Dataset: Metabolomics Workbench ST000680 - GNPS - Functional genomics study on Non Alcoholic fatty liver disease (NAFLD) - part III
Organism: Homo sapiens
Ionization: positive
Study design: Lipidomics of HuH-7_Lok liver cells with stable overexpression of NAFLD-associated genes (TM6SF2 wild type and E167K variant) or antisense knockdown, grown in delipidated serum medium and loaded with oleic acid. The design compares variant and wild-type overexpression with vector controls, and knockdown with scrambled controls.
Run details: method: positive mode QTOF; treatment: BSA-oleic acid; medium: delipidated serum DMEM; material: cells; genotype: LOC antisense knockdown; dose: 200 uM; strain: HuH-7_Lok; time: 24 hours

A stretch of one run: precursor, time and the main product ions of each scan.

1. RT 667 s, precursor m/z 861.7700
	561.4778; 6.2
	562.4741; 9.2
	562.5035; 5.8
	564.5198; 6.3
	575.4924; 9.3
	576.5196; 4.2
	590.5309; 11.1
	592.5198; 5.1
	603.5264; 9.5
	861.7673; 100.0

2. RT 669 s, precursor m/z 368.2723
	88.1129; 100.0
	89.1163; 59.3
	90.1163; 6.9
	90.1273; 3.6
	101.0610; 3.5
	102.1240; 2.8
	199.9684; 4.9
	323.3069; 10.0
	368.2739; 48.5

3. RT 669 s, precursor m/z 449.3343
	59.0613; 100.0
	102.1365; 3.8
	368.3315; 21.5

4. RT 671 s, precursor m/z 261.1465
	88.1214; 10.5
	95.0831; 21.8
	98.9754; 100.0
	140.0084; 13.2
	141.0047; 53.0
	142.0331; 39.9
	201.0251; 63.3

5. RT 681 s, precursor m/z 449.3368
	59.0636; 55.3
	449.3420; 100.0

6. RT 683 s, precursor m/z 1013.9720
	601.5179; 31.0
	602.5215; 44.0
	630.5540; 27.2
	688.6315; 37.9
	690.6463; 39.2
	713.6436; 43.7
	714.6477; 100.0
	715.6594; 31.4
	716.6631; 75.4
	996.9042; 54.6

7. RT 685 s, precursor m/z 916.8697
	575.5038; 39.6
	589.5204; 5.7
	593.5974; 4.6
	603.5320; 100.0
	605.5391; 4.1
	617.5538; 42.8
	631.5579; 5.3
	643.5959; 4.0
	647.6262; 4.3
	881.7496; 4.1

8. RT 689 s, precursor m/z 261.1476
	79.0490; 44.7
	98.9750; 100.0
	140.0003; 14.9
	142.0333; 44.9
	159.0269; 47.5
	220.0605; 74.5

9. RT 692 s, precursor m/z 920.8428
	367.3390; 3.1
	369.3511; 6.2
	535.4764; 1.8
	621.5574; 91.1
	623.5789; 19.8
	647.5825; 12.2
	648.6400; 2.1
	649.5936; 22.8
	903.8260; 2.4
	920.8416; 100.0

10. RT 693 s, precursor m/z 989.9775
	575.5043; 12.8
	576.5087; 16.4
	577.5197; 12.5
	578.5233; 16.4
	603.5354; 46.0
	604.5385; 59.2
	689.6443; 64.9
	690.6475; 100.0
	716.6647; 18.3
	718.6802; 23.1

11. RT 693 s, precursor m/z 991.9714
	577.5118; 12.0
	578.5222; 12.0
	604.5388; 31.8
	605.5424; 47.2
	606.5453; 28.6
	689.6389; 14.3
	690.6485; 52.4
	691.6509; 100.0
	692.6548; 89.1
	720.6840; 11.9

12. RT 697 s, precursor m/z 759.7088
	135.1184; 0.9
	184.0721; 9.5
	185.0761; 1.5
	189.1664; 1.2
	287.2688; 1.0
	367.3379; 10.1
	369.3551; 7.6
	391.3596; 3.3
	741.7151; 1.1
	759.6990; 100.0
